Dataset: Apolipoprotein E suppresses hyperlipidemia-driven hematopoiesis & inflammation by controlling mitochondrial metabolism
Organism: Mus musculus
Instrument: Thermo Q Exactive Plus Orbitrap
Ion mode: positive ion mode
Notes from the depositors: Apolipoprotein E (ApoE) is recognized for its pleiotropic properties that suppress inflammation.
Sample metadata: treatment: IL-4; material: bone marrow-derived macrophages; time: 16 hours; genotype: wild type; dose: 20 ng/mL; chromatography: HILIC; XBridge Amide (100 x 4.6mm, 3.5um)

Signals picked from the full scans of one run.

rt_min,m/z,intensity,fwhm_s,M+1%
2.99,372.3472,1.3e5,12,-
2.99,416.2676,1.3e5,8,-
2.99,312.3261,1.2e5,7,-
2.99,399.2887,1.0e5,7,-
2.99,488.3250,8.4e4,7,-
3.01,387.1570,1.5e6,10,22
3.01,127.1118,1.2e6,10,-
3.01,424.3057,1.2e6,8,27
3.01,404.3369,1.2e6,10,23
3.01,349.2009,1.2e6,8,23
3.01,387.3105,9.0e5,10,-
3.01,314.2690,8.8e5,8,-
3.01,379.2479,8.4e5,8,-
3.01,149.0233,7.9e5,12,-
3.01,396.2745,6.8e5,8,-
3.01,371.1828,5.2e5,8,-
3.01,342.3000,5.0e5,10,-
3.01,360.1805,4.7e5,7,-
3.01,407.2547,4.6e5,8,-
3.01,169.1587,4.3e5,17,-
3.01,417.2039,4.1e5,7,-
3.01,792.5729,4.0e5,10,51
3.01,429.2611,3.6e5,8,-
3.01,344.2793,3.5e5,12,-
3.01,409.2926,3.2e5,10,-
3.01,328.2845,3.1e5,8,-
3.01,358.3314,2.8e5,8,-
3.01,790.5579,2.7e5,8,-
3.01,381.1103,2.6e5,7,-
3.01,371.3157,2.6e5,8,-
3.01,402.0979,2.6e5,8,-
3.01,400.3051,2.3e5,13,-
3.01,343.1541,2.3e5,7,-
3.01,335.1987,2.2e5,7,-
3.01,350.1114,2.1e5,8,-
3.01,440.4097,2.1e5,8,-
3.01,363.2868,1.9e5,7,-
3.01,416.3003,1.9e5,7,-
3.01,375.0984,1.8e5,8,-
3.01,312.1555,1.7e5,13,-
3.01,304.0614,1.7e5,8,-
3.01,859.4876,1.6e5,8,-
3.01,486.3454,1.2e5,7,-
3.04,437.2065,1.5e6,8,16
3.04,244.1908,1.3e6,13,-
3.04,457.3038,1.3e6,8,22
3.04,389.1727,1.1e6,8,-
3.04,421.2329,9.9e5,10,22
3.04,300.2534,8.3e5,8,-
3.04,502.3167,6.6e5,8,-
3.04,297.2423,5.8e5,15,-
3.04,444.3797,5.6e5,7,-
3.04,333.2060,5.4e5,8,-
3.04,354.3363,4.7e5,8,-
3.04,209.1537,4.6e5,8,-
3.04,438.2848,4.0e5,8,-
3.04,343.2841,3.7e5,12,-
3.04,341.3052,3.3e5,8,-
3.04,543.3436,3.2e5,7,-
3.04,430.2433,3.1e5,10,-
3.04,346.2585,3.1e5,18,-
3.04,113.0961,2.7e5,15,-
3.04,360.3108,2.7e5,8,-
3.04,346.3315,2.6e5,15,-
3.04,392.2543,2.5e5,7,-
3.04,376.3055,2.4e5,10,-
3.04,369.2994,2.3e5,8,-
3.04,369.3515,2.3e5,10,-
3.04,265.1162,2.0e5,8,-
3.04,401.2303,1.9e5,8,-
3.04,439.2453,1.9e5,7,-
3.04,361.2361,1.9e5,7,-
3.04,360.2739,1.9e5,8,-
3.07,307.1670,9.2e5,8,-
3.07,267.1721,7.3e5,8,-
3.07,373.1987,7.0e5,8,-
3.07,364.3418,6.1e5,8,-
3.07,269.0996,5.9e5,8,-
3.07,751.5098,5.8e5,7,49
3.07,328.2481,5.7e5,7,-
3.07,283.2268,5.0e5,12,-
3.07,371.2557,5.0e5,10,-
3.07,408.3681,4.9e5,8,-
3.07,291.1929,4.9e5,8,-
3.07,423.2735,4.4e5,10,-
3.07,354.2847,4.1e5,8,-
3.07,418.3160,4.1e5,12,-
3.07,327.2642,3.7e5,8,-
3.07,399.3245,3.5e5,7,-
3.07,299.2580,3.3e5,8,-
3.07,223.0965,3.2e5,10,-
3.07,381.3153,3.2e5,7,-
3.07,311.2575,3.0e5,10,-
3.07,410.2535,2.9e5,7,-
3.07,372.3105,2.8e5,8,-
3.07,183.1380,2.6e5,20,-
3.07,420.3324,2.6e5,12,-
3.07,345.2998,2.5e5,7,-
3.07,370.2948,2.2e5,8,-
3.07,190.0499,2.1e5,12,-
3.07,329.2684,2.1e5,10,-
3.07,331.2479,2.0e5,18,-
3.07,375.2155,1.9e5,7,-
3.07,337.2739,1.8e5,10,-
3.07,337.2003,1.8e5,7,-
3.07,346.2950,1.7e5,8,-
3.07,359.2795,1.5e5,8,-
3.10,350.3264,1.5e6,10,25
3.10,241.1799,1.2e6,10,-
3.10,394.3523,1.1e6,8,27
3.10,293.1513,7.9e5,8,-
3.10,357.2399,7.3e5,10,-
3.10,599.3898,6.6e5,8,-
3.10,452.3942,6.1e5,8,-
3.10,382.2222,5.8e5,10,-
3.10,348.3106,5.8e5,8,-
3.10,399.3083,5.4e5,7,-
3.10,355.2822,5.0e5,10,-
3.10,479.2771,4.9e5,7,-
3.10,415.2814,4.9e5,8,-
3.10,355.2240,4.8e5,10,-
3.10,279.1358,4.4e5,8,-
3.10,324.2536,4.3e5,13,-
3.10,333.2995,4.3e5,8,-
3.10,277.1774,4.2e5,8,-
3.10,385.2932,4.1e5,8,-
3.10,267.2320,3.8e5,7,-
3.10,463.3031,3.8e5,8,-
3.10,401.2670,3.6e5,7,-
3.10,237.1849,3.5e5,12,-
3.10,98.3202,3.5e5,10,-
3.10,316.2480,3.4e5,15,-
3.10,421.3169,3.4e5,12,-
3.10,403.3049,3.3e5,7,-
3.10,281.2474,3.1e5,10,-
3.10,403.1516,3.0e5,10,-
3.10,473.3233,3.0e5,12,-
3.10,331.2841,2.9e5,7,-
3.10,353.2663,2.6e5,8,-
3.10,185.1536,2.6e5,22,-
3.10,307.2266,2.3e5,7,-
3.10,347.1846,2.1e5,7,-
3.10,298.2376,2.0e5,10,-
3.10,317.2321,2.0e5,17,-
3.10,360.2379,2.0e5,18,-
3.10,330.2268,1.9e5,7,-
3.10,284.2221,1.9e5,8,-
3.10,407.3008,1.7e5,7,-
3.10,167.1431,1.7e5,8,-
3.10,381.2606,1.7e5,12,-
3.10,441.2621,1.6e5,10,-
3.10,137.1325,1.6e5,25,-
3.10,123.1168,1.3e5,35,-
3.12,258.2065,1.5e6,10,-
3.12,334.2950,1.5e6,8,-
3.12,482.4052,1.0e6,8,-
3.12,438.3787,1.0e6,10,27
3.12,322.2951,1.0e6,13,-
3.12,424.3631,1.0e6,8,-
3.12,380.3369,9.3e5,8,19
3.12,503.3346,8.0e5,8,-
3.12,271.2269,7.4e5,10,-
3.12,253.2163,7.1e5,10,-
3.12,502.3737,6.9e5,8,-
3.12,341.2662,6.7e5,12,-
3.12,459.3080,6.6e5,8,-
3.12,300.2168,6.5e5,10,-
3.12,458.3469,6.3e5,10,-
3.12,445.2923,5.9e5,8,-
3.12,429.3184,5.9e5,7,-
3.12,487.3604,5.5e5,8,-
3.12,443.3341,5.4e5,10,-
3.12,540.4471,5.3e5,8,-
3.12,523.3032,4.8e5,8,-
3.12,496.4209,4.6e5,8,-
3.12,561.3755,4.1e5,7,-
3.12,317.2687,4.0e5,10,-
3.12,339.2502,3.5e5,12,-
3.12,517.3501,3.5e5,7,-
3.12,285.2425,3.5e5,15,-
3.12,333.1095,3.4e5,8,-
3.12,277.1433,3.3e5,8,-
3.12,605.4024,3.2e5,7,-
3.12,288.2533,3.1e5,8,-
3.12,223.1692,3.1e5,12,-
3.12,330.2638,3.0e5,15,-
3.12,312.1804,3.0e5,7,-
3.12,382.3163,2.8e5,7,-
3.12,366.3214,2.5e5,10,-
3.12,395.2419,2.5e5,10,-
3.12,283.1890,2.4e5,27,-
3.12,364.3059,2.4e5,13,-
3.12,302.2689,1.9e5,7,-
3.12,390.2854,1.5e5,12,-
3.15,308.2794,1.5e6,12,-
3.15,303.2529,1.4e6,8,-
3.15,329.2296,1.4e6,8,-
3.15,468.3894,1.1e6,10,25
3.15,526.4312,1.1e6,8,28
3.15,341.2087,1.1e6,8,21
